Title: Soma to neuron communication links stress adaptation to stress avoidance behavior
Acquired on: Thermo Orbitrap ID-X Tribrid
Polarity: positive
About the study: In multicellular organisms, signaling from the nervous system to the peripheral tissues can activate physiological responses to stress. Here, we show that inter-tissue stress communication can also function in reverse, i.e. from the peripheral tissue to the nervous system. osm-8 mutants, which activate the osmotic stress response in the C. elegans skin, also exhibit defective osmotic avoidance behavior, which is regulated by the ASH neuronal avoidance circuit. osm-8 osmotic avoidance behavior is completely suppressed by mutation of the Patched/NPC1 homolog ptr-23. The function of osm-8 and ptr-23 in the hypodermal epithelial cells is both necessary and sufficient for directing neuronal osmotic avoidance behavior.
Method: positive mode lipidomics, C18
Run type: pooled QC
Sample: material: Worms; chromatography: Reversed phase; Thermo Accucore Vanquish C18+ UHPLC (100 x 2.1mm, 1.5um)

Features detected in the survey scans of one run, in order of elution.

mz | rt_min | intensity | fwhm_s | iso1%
756.7072 | 16.11 | 9.4e5 | 8 | 51
1355.2247 | 16.11 | 8.7e5 | 6 | -
497.5291 | 16.11 | 7.1e5 | 6 | 33
461.5080 | 16.11 | 4.5e5 | 6 | -
1142.6445 | 16.11 | 3.0e5 | 9 | 68
770.7230 | 16.11 | 2.8e5 | 6 | 56
624.5926 | 16.11 | 2.7e5 | 8 | -
728.6762 | 16.11 | 1.9e5 | 6 | -
776.6159 | 16.13 | 1.4e6 | 9 | 53
825.6449 | 16.13 | 4.7e5 | 9 | 51
800.6166 | 16.13 | 3.2e5 | 8 | -
812.6524 | 16.13 | 2.7e5 | 8 | -
1434.1228 | 16.13 | 2.5e5 | 6 | 89
738.5404 | 16.16 | 2.6e5 | 8 | 51
772.6654 | 16.16 | 2.0e5 | 6 | -
1170.6761 | 16.16 | 1.6e5 | 9 | 95
686.5718 | 16.18 | 7.6e5 | 8 | 49
648.5563 | 16.18 | 6.2e5 | 8 | -
352.2329 | 16.18 | 2.4e5 | 33 | -
325.2737 | 16.18 | 2.2e5 | 6 | -
490.3010 | 16.18 | 1.5e5 | 38 | -
610.5405 | 16.21 | 1.7e6 | 6 | 43
840.6474 | 16.21 | 7.3e5 | 9 | 51
341.3047 | 16.21 | 4.3e5 | 6 | -
615.4969 | 16.21 | 3.8e5 | 6 | 43
643.5298 | 16.21 | 3.8e5 | 8 | -
681.4844 | 16.21 | 3.7e5 | 11 | 38
743.5527 | 16.21 | 3.7e5 | 6 | -
701.5827 | 16.21 | 3.1e5 | 6 | 46
1308.0339 | 16.21 | 3.0e5 | 6 | -
638.5723 | 16.21 | 2.5e5 | 6 | 50
348.2016 | 16.21 | 2.1e5 | 205 | -
462.2696 | 16.21 | 2.1e5 | 262 | -
741.5544 | 16.24 | 1.1e6 | 8 | -
784.5849 | 16.24 | 4.3e5 | 8 | 48
753.5875 | 16.24 | 1.7e5 | 6 | -
764.5555 | 16.24 | 1.6e5 | 8 | -
330.2275 | 16.24 | 1.6e5 | 26 | -
686.6292 | 16.26 | 1.1e6 | 8 | -
672.6502 | 16.26 | 3.9e5 | 6 | -
350.2173 | 16.26 | 3.8e5 | 36 | -
392.2644 | 16.26 | 2.9e5 | 36 | -
332.2068 | 16.26 | 2.5e5 | 38 | -
794.5665 | 16.26 | 2.1e5 | 11 | 62
655.6236 | 16.26 | 2.1e5 | 6 | -
507.5500 | 16.26 | 1.9e5 | 6 | -
658.5620 | 16.26 | 1.9e5 | 8 | -
760.5849 | 16.29 | 1.8e6 | 8 | 46
818.6712 | 16.29 | 1.1e6 | 8 | 61
768.5906 | 16.29 | 3.1e5 | 9 | 48
951.7007 | 16.29 | 1.7e5 | 6 | -
704.5591 | 16.31 | 8.3e5 | 8 | 43
800.6528 | 16.31 | 4.4e5 | 8 | 61
966.7716 | 16.31 | 4.1e5 | 6 | 57
575.5031 | 16.31 | 2.9e5 | 6 | -
857.6711 | 16.31 | 2.2e5 | 9 | 65
476.2853 | 16.31 | 2.1e5 | 52 | -
758.6060 | 16.31 | 1.9e5 | 6 | -
770.6058 | 16.31 | 1.6e5 | 6 | -
1488.1725 | 16.34 | 1.3e6 | 6 | 85
724.4885 | 16.34 | 1.2e6 | 6 | 49
766.5717 | 16.34 | 8.8e5 | 9 | 47
633.6158 | 16.34 | 7.1e5 | 6 | 42
790.6318 | 16.34 | 5.1e5 | 9 | 57
852.6481 | 16.34 | 3.2e5 | 8 | 55
299.2578 | 16.34 | 3.2e5 | 6 | -
690.6037 | 16.34 | 2.9e5 | 9 | 40
588.5578 | 16.34 | 2.7e5 | 6 | -
844.6413 | 16.34 | 2.6e5 | 6 | -
667.5275 | 16.34 | 2.3e5 | 8 | -
346.3330 | 16.34 | 2.2e5 | 6 | -
570.5463 | 16.34 | 1.9e5 | 9 | -
845.7108 | 16.34 | 1.7e5 | 8 | -
408.2227 | 16.34 | 1.5e5 | 321 | -
674.5716 | 16.36 | 1.2e6 | 8 | 45
810.6005 | 16.36 | 5.5e5 | 8 | 51
702.6025 | 16.36 | 2.5e5 | 6 | -
831.6941 | 16.36 | 2.2e5 | 8 | -
850.6290 | 16.36 | 2.0e5 | 11 | 76
886.7000 | 16.36 | 2.0e5 | 6 | 66
1462.1572 | 16.39 | 1.0e6 | 8 | 94
824.6130 | 16.39 | 5.3e5 | 11 | 48
860.6848 | 16.39 | 4.9e5 | 8 | 46
832.6912 | 16.39 | 3.8e5 | 8 | -
761.6162 | 16.39 | 3.1e5 | 8 | 46
796.6188 | 16.39 | 3.0e5 | 8 | 66
787.6683 | 16.41 | 1.3e6 | 9 | 47
740.5823 | 16.41 | 1.2e6 | 8 | 57
740.5564 | 16.41 | 7.7e5 | 9 | -
1436.1415 | 16.41 | 6.0e5 | 6 | 94
768.6133 | 16.44 | 6.5e5 | 6 | 60
522.3272 | 16.44 | 1.5e5 | 35 | -
648.5561 | 16.46 | 2.4e5 | 11 | 47
822.6003 | 16.49 | 1.4e6 | 8 | 54
683.5817 | 16.51 | 1.4e6 | 6 | 49
726.6239 | 16.51 | 1.2e6 | 6 | 48
511.5083 | 16.51 | 1.0e6 | 6 | 39
784.7022 | 16.51 | 1.0e6 | 6 | -
1383.1831 | 16.51 | 5.7e5 | 6 | 109
580.5663 | 16.51 | 5.1e5 | 8 | 48
770.6515 | 16.51 | 4.7e5 | 8 | 63
1486.1562 | 16.51 | 3.2e5 | 11 | -
742.6559 | 16.51 | 3.1e5 | 6 | -
890.6500 | 16.51 | 2.0e5 | 9 | 87
1413.1486 | 16.54 | 7.7e5 | 6 | 96
702.5669 | 16.54 | 6.1e5 | 8 | 36
858.7021 | 16.54 | 5.6e5 | 5 | -
840.6461 | 16.54 | 5.4e5 | 8 | 41
1490.1521 | 16.54 | 5.3e5 | 8 | 78
1474.1568 | 16.54 | 5.0e5 | 8 | 107
871.6978 | 16.54 | 5.0e5 | 6 | -
562.5553 | 16.54 | 1.9e5 | 8 | -
1340.1443 | 16.56 | 7.2e5 | 6 | 87
632.5588 | 16.56 | 7.0e5 | 9 | 41
831.6943 | 16.56 | 6.3e5 | 9 | 55
668.6299 | 16.56 | 5.0e5 | 6 | -
655.6344 | 16.56 | 4.7e5 | 8 | 41
589.5549 | 16.56 | 1.9e5 | 6 | -
899.7289 | 16.56 | 1.9e5 | 6 | -
712.5609 | 16.56 | 1.7e5 | 6 | -
480.3082 | 16.56 | 1.6e5 | 6 | -
697.6815 | 16.56 | 1.5e5 | 8 | -
790.6318 | 16.59 | 9.1e5 | 9 | 68
768.5896 | 16.59 | 8.1e5 | 8 | 49
798.6002 | 16.59 | 7.8e5 | 9 | 65
770.6060 | 16.59 | 6.7e5 | 9 | 57
788.6278 | 16.59 | 2.8e5 | 8 | -
1482.1233 | 16.59 | 2.5e5 | 8 | 110
452.2489 | 16.59 | 1.5e5 | 199 | -
583.5407 | 16.62 | 1.0e6 | 6 | 41
547.4695 | 16.62 | 9.5e5 | 6 | -
612.5935 | 16.62 | 4.3e5 | 6 | 51
568.5298 | 16.62 | 3.8e5 | 6 | -
339.2891 | 16.62 | 3.0e5 | 9 | -
598.5406 | 16.62 | 2.6e5 | 8 | -
629.5119 | 16.64 | 6.4e5 | 9 | 37
652.5879 | 16.64 | 4.5e5 | 12 | 44
805.6794 | 16.64 | 2.6e5 | 9 | 48
626.5360 | 16.64 | 1.6e5 | 6 | -
413.2661 | 16.67 | 7.1e5 | 11 | 25
478.3890 | 16.67 | 5.6e5 | 11 | -
866.6627 | 16.67 | 3.0e5 | 8 | -
1372.1703 | 16.67 | 2.8e5 | 6 | -
846.6595 | 16.67 | 1.8e5 | 11 | -
674.5716 | 16.69 | 1.0e6 | 6 | 46
776.5796 | 16.69 | 9.0e5 | 9 | 47
664.5849 | 16.69 | 7.2e5 | 8 | 47
809.6504 | 16.69 | 4.9e5 | 8 | 55
687.6608 | 16.69 | 4.4e5 | 8 | -
750.5580 | 16.69 | 4.3e5 | 11 | -
810.6007 | 16.69 | 3.2e5 | 8 | -
780.5887 | 16.69 | 2.3e5 | 6 | -
843.6943 | 16.69 | 1.9e5 | 11 | 64
702.6026 | 16.69 | 1.6e5 | 6 | -
786.6004 | 16.72 | 1.2e6 | 8 | 50
565.5665 | 16.72 | 9.4e5 | 8 | 42
766.5976 | 16.72 | 8.8e5 | 8 | 51
832.6863 | 16.72 | 6.4e5 | 6 | 42
610.6244 | 16.72 | 5.6e5 | 6 | 37
804.6109 | 16.72 | 5.6e5 | 9 | 50
1024.7324 | 16.72 | 4.7e5 | 8 | 69
589.5185 | 16.72 | 3.2e5 | 8 | -
708.5114 | 16.72 | 3.1e5 | 12 | -
821.7006 | 16.72 | 3.0e5 | 8 | -
782.6058 | 16.72 | 2.2e5 | 6 | -
623.6197 | 16.72 | 2.1e5 | 9 | -
781.5353 | 16.72 | 1.7e5 | 8 | -
746.6056 | 16.74 | 1.6e6 | 6 | 53
842.6624 | 16.74 | 4.8e5 | 9 | 64
794.6288 | 16.74 | 4.0e5 | 8 | -
817.6076 | 16.74 | 2.3e5 | 12 | 50
807.6238 | 16.74 | 2.2e5 | 6 | -
849.7052 | 16.77 | 9.1e5 | 8 | 52
540.5348 | 16.77 | 8.5e5 | 9 | 31
822.6414 | 16.77 | 1.7e5 | 9 | 75
1492.1673 | 16.79 | 7.8e5 | 6 | 98
706.5744 | 16.79 | 6.9e5 | 8 | 41
782.6493 | 16.79 | 6.2e5 | 6 | 42
1488.1712 | 16.79 | 5.5e5 | 6 | 95
662.5716 | 16.79 | 3.4e5 | 12 | 38
591.5707 | 16.79 | 2.9e5 | 8 | -
845.7179 | 16.79 | 2.6e5 | 8 | -
786.6360 | 16.79 | 2.5e5 | 9 | -
878.6636 | 16.79 | 2.4e5 | 6 | 45
754.5716 | 16.82 | 1.3e6 | 12 | 47
874.6998 | 16.82 | 3.6e5 | 8 | 39
833.7103 | 16.82 | 3.1e5 | 9 | 78
875.7317 | 16.82 | 2.6e5 | 6 | 43
1486.1548 | 16.82 | 2.0e5 | 9 | 86
652.5508 | 16.82 | 2.0e5 | 15 | 38
777.6490 | 16.82 | 1.8e5 | 8 | -
762.6369 | 16.82 | 1.7e5 | 6 | 51
869.6761 | 16.82 | 1.6e5 | 9 | -
839.6604 | 16.84 | 7.8e5 | 9 | 58
548.5037 | 16.84 | 6.0e5 | 8 | 40
732.5552 | 16.84 | 2.1e5 | 9 | -
798.6004 | 16.87 | 4.2e5 | 8 | 53
716.5817 | 16.87 | 2.1e5 | 14 | -
674.5716 | 16.92 | 1.0e6 | 8 | 47
745.6211 | 16.92 | 6.3e5 | 6 | 38
854.6654 | 16.92 | 5.8e5 | 11 | 51
748.5847 | 16.92 | 3.6e5 | 8 | 46
884.6731 | 16.92 | 2.3e5 | 6 | 61
706.5978 | 16.92 | 1.9e5 | 8 | -
678.6029 | 16.94 | 3.9e5 | 6 | -
655.5270 | 16.94 | 3.6e5 | 8 | -
678.5664 | 16.94 | 3.5e5 | 11 | 50
877.7447 | 16.94 | 2.9e5 | 5 | -
772.6662 | 16.94 | 1.6e5 | 6 | -
624.5924 | 17.00 | 7.7e5 | 8 | 53
824.6161 | 17.00 | 5.6e5 | 6 | 48
606.5817 | 17.00 | 3.1e5 | 6 | -
866.6627 | 17.00 | 2.5e5 | 9 | 57
643.5270 | 17.02 | 1.1e6 | 8 | 38
666.6031 | 17.02 | 7.4e5 | 8 | 51
339.2891 | 17.02 | 4.2e5 | 8 | -
780.5875 | 17.02 | 4.0e5 | 8 | 57
523.5447 | 17.02 | 3.0e5 | 6 | -
659.4834 | 17.02 | 2.2e5 | 6 | -
664.5877 | 17.02 | 1.8e5 | 6 | -
728.5822 | 17.05 | 1.4e6 | 6 | 50
612.5560 | 17.05 | 1.2e6 | 9 | 42
746.6056 | 17.05 | 9.9e5 | 9 | -
775.6318 | 17.05 | 6.7e5 | 6 | 46
788.6527 | 17.05 | 4.3e5 | 11 | 51
450.4304 | 17.05 | 4.0e5 | 6 | -
742.5977 | 17.05 | 3.8e5 | 6 | 57
617.5113 | 17.05 | 3.7e5 | 11 | 41
402.2485 | 17.05 | 2.4e5 | 263 | -
582.5816 | 17.05 | 2.4e5 | 6 | -
997.7422 | 17.05 | 1.5e5 | 6 | -
640.5516 | 17.07 | 2.2e5 | 9 | -
662.5716 | 17.10 | 1.6e6 | 8 | 46
656.6187 | 17.10 | 3.9e5 | 6 | 44
690.6030 | 17.10 | 3.3e5 | 5 | -
626.5141 | 17.10 | 2.4e5 | 6 | -
603.5338 | 17.10 | 2.4e5 | 11 | -
836.6164 | 17.10 | 1.8e5 | 6 | -
350.2172 | 17.12 | 4.1e5 | 155 | -
796.5822 | 17.12 | 3.7e5 | 8 | -
306.1910 | 17.12 | 2.7e5 | 183 | -
770.6061 | 17.12 | 1.9e5 | 8 | 53
725.3963 | 17.15 | 9.1e5 | 8 | -
346.2223 | 17.15 | 4.8e5 | 177 | -
652.5521 | 17.15 | 4.1e5 | 6 | 32
764.5736 | 17.15 | 2.9e5 | 11 | -
886.6890 | 17.15 | 1.6e5 | 12 | -
294.1911 | 17.15 | 1.6e5 | 53 | -
377.2282 | 17.15 | 1.6e5 | 17 | -
421.2544 | 17.15 | 1.6e5 | 30 | -
366.2485 | 17.15 | 1.5e5 | 108 | -
842.6626 | 17.17 | 1.4e6 | 8 | 54
789.6839 | 17.17 | 9.8e5 | 8 | 46
766.5715 | 17.17 | 4.7e5 | 11 | 51
681.6864 | 17.17 | 4.7e5 | 6 | -
616.5640 | 17.17 | 3.7e5 | 8 | -
845.7096 | 17.17 | 1.6e5 | 11 | -
711.6970 | 17.20 | 1.5e6 | 8 | 55
576.5713 | 17.20 | 1.2e6 | 8 | 49
804.6473 | 17.20 | 9.0e5 | 8 | 61
1368.1753 | 17.20 | 8.3e5 | 6 | 105
627.6120 | 17.20 | 6.8e5 | 6 | -
725.7126 | 17.20 | 6.8e5 | 8 | 47
812.6159 | 17.20 | 5.7e5 | 8 | 55
624.6261 | 17.20 | 3.8e5 | 6 | -
652.6358 | 17.20 | 2.6e5 | 6 | -
697.6821 | 17.20 | 2.2e5 | 6 | -
695.6649 | 17.20 | 1.8e5 | 6 | -
1398.1854 | 17.20 | 1.6e5 | 6 | 89
783.6816 | 17.22 | 1.7e6 | 6 | 36
768.6706 | 17.22 | 1.3e6 | 6 | 35
682.6450 | 17.22 | 1.2e6 | 6 | 50
1349.2137 | 17.22 | 1.1e6 | 6 | -
686.5925 | 17.22 | 9.9e5 | 11 | 44
812.7334 | 17.22 | 9.9e5 | 8 | 60
1270.1595 | 17.22 | 6.6e5 | 6 | 80
664.5874 | 17.22 | 4.7e5 | 9 | -
651.5559 | 17.22 | 4.5e5 | 8 | -
826.7491 | 17.22 | 3.3e5 | 6 | -
707.6196 | 17.22 | 2.3e5 | 6 | -
494.2958 | 17.22 | 2.0e5 | 158 | -
1394.2689 | 17.22 | 2.0e5 | 9 | 99
295.1903 | 17.22 | 1.5e5 | 234 | -
676.5871 | 17.25 | 7.7e5 | 8 | 48
819.6947 | 17.25 | 4.6e5 | 9 | 54
714.6238 | 17.25 | 3.3e5 | 9 | 43
380.2278 | 17.25 | 3.1e5 | 189 | -
691.5485 | 17.25 | 2.3e5 | 9 | -
669.5663 | 17.27 | 3.7e5 | 9 | 46
788.6525 | 17.27 | 3.6e5 | 8 | -
846.7020 | 17.30 | 6.5e5 | 6 | -
698.6652 | 17.30 | 5.0e5 | 6 | -
823.6659 | 17.30 | 4.1e5 | 8 | 56
824.6164 | 17.30 | 3.0e5 | 6 | -
678.5998 | 17.30 | 2.8e5 | 6 | -
784.7387 | 17.32 | 1.7e6 | 6 | 53
719.6158 | 17.32 | 1.6e6 | 6 | 49
798.7544 | 17.32 | 5.2e5 | 6 | 48
525.5603 | 17.32 | 4.6e5 | 6 | -
639.5751 | 17.32 | 4.3e5 | 8 | -
782.7228 | 17.32 | 4.2e5 | 6 | 60
756.7079 | 17.32 | 2.3e5 | 8 | 48
700.6820 | 17.32 | 2.0e5 | 8 | -
666.6037 | 17.32 | 1.9e5 | 8 | -
753.6709 | 17.35 | 5.6e5 | 6 | 46
770.6053 | 17.35 | 4.2e5 | 8 | 52
834.7106 | 17.35 | 3.4e5 | 12 | 40
1411.2863 | 17.35 | 3.3e5 | 9 | -
770.7223 | 17.35 | 2.5e5 | 8 | 58
489.5392 | 17.35 | 2.4e5 | 6 | -
884.6870 | 17.35 | 1.5e5 | 6 | -
796.6651 | 17.38 | 1.5e6 | 6 | 68
836.6578 | 17.38 | 1.0e6 | 9 | 49
859.7340 | 17.38 | 8.7e5 | 6 | 56
692.5819 | 17.38 | 2.4e5 | 8 | -
818.6290 | 17.38 | 2.3e5 | 5 | -
892.6779 | 17.38 | 1.7e5 | 6 | -
770.6288 | 17.40 | 9.5e5 | 6 | 55
626.5717 | 17.40 | 8.2e5 | 9 | 47
768.5871 | 17.40 | 3.8e5 | 9 | -
1492.2020 | 17.40 | 2.1e5 | 6 | -
830.6630 | 17.43 | 1.1e6 | 11 | 56
539.5397 | 17.43 | 1.1e6 | 6 | -
584.5977 | 17.43 | 3.8e5 | 6 | -
631.5270 | 17.43 | 1.9e5 | 9 | 34
629.5509 | 17.43 | 1.9e5 | 6 | -
732.6129 | 17.43 | 1.6e5 | 15 | -
628.5511 | 17.43 | 1.5e5 | 6 | -
853.6760 | 17.45 | 4.1e5 | 9 | 47
704.5821 | 17.45 | 4.1e5 | 8 | 54
413.2660 | 17.48 | 5.8e5 | 82 | 31
868.6803 | 17.48 | 3.3e5 | 9 | 52
822.5978 | 17.48 | 2.6e5 | 6 | -
654.5666 | 17.48 | 2.3e5 | 8 | -
638.5718 | 17.50 | 1.4e6 | 6 | 42
643.5271 | 17.50 | 4.9e5 | 8 | 43
762.6006 | 17.50 | 4.6e5 | 6 | 52
759.6370 | 17.50 | 3.3e5 | 8 | 53
666.6035 | 17.50 | 1.7e5 | 9 | -
772.5871 | 17.53 | 1.6e5 | 6 | -
769.5868 | 17.55 | 8.9e5 | 8 | 46
772.6210 | 17.55 | 7.9e5 | 9 | 47
686.5927 | 17.55 | 6.4e5 | 8 | -
714.6242 | 17.55 | 2.6e5 | 11 | -
608.5976 | 17.55 | 2.5e5 | 6 | -
669.5661 | 17.55 | 2.3e5 | 8 | -
691.5480 | 17.55 | 2.2e5 | 11 | -
768.6131 | 17.55 | 2.0e5 | 9 | -
620.5974 | 17.58 | 7.4e5 | 6 | -
666.5667 | 17.58 | 7.0e5 | 12 | 40
768.5874 | 17.58 | 6.3e5 | 8 | -
652.5874 | 17.58 | 4.5e5 | 11 | -
694.5981 | 17.58 | 3.5e5 | 11 | 47
730.5979 | 17.58 | 3.2e5 | 8 | 43
603.5343 | 17.58 | 1.8e5 | 8 | -
718.5978 | 17.60 | 4.8e5 | 11 | 50
832.2402 | 17.60 | 4.2e5 | 6 | 66
886.7335 | 17.60 | 4.2e5 | 6 | -
914.7657 | 17.60 | 3.8e5 | 6 | -
664.5875 | 17.60 | 3.8e5 | 8 | 48
758.6289 | 17.60 | 1.7e5 | 6 | -
800.6606 | 17.63 | 1.2e6 | 8 | 53
596.5975 | 17.63 | 1.2e6 | 8 | 43
841.6869 | 17.63 | 3.9e5 | 6 | -
870.7390 | 17.63 | 3.4e5 | 5 | -
832.6706 | 17.63 | 1.9e5 | 21 | -
850.6319 | 17.63 | 1.7e5 | 6 | -
670.6343 | 17.65 | 1.8e6 | 8 | 46
784.6234 | 17.65 | 8.6e5 | 8 | 51
692.6166 | 17.65 | 2.5e5 | 6 | -
769.6661 | 17.68 | 8.2e5 | 6 | 46
680.5821 | 17.68 | 7.6e5 | 6 | -
798.7179 | 17.68 | 7.0e5 | 6 | 50
733.5943 | 17.68 | 5.5e5 | 6 | 44
816.7034 | 17.68 | 5.5e5 | 9 | -
708.6136 | 17.68 | 4.0e5 | 5 | -
871.7265 | 17.68 | 4.0e5 | 6 | 75
798.6817 | 17.68 | 3.2e5 | 6 | -
810.5981 | 17.68 | 2.8e5 | 8 | -
626.6080 | 17.71 | 7.2e5 | 8 | 49
826.6317 | 17.71 | 6.2e5 | 8 | 49
850.6735 | 17.71 | 3.3e5 | 6 | -
780.5876 | 17.71 | 2.4e5 | 6 | 48
784.7022 | 17.71 | 2.2e5 | 6 | -
810.6810 | 17.71 | 2.0e5 | 6 | -
666.6505 | 17.76 | 1.8e6 | 6 | 41
695.7020 | 17.76 | 1.7e6 | 8 | 51
653.6552 | 17.76 | 1.1e6 | 8 | 44
803.6996 | 17.76 | 1.1e6 | 8 | 55
709.7178 | 17.76 | 6.4e5 | 8 | 50
1052.7637 | 17.76 | 3.4e5 | 6 | -
746.6289 | 17.76 | 2.8e5 | 6 | -
660.5898 | 17.78 | 1.6e6 | 6 | 47
683.6656 | 17.78 | 9.9e5 | 6 | 41
725.7127 | 17.78 | 5.7e5 | 6 | 67
696.6614 | 17.78 | 3.8e5 | 6 | 34
642.5666 | 17.78 | 3.8e5 | 6 | -
739.7281 | 17.78 | 2.4e5 | 6 | -
670.5974 | 17.78 | 2.2e5 | 8 | -
657.5426 | 17.81 | 6.1e5 | 9 | 41
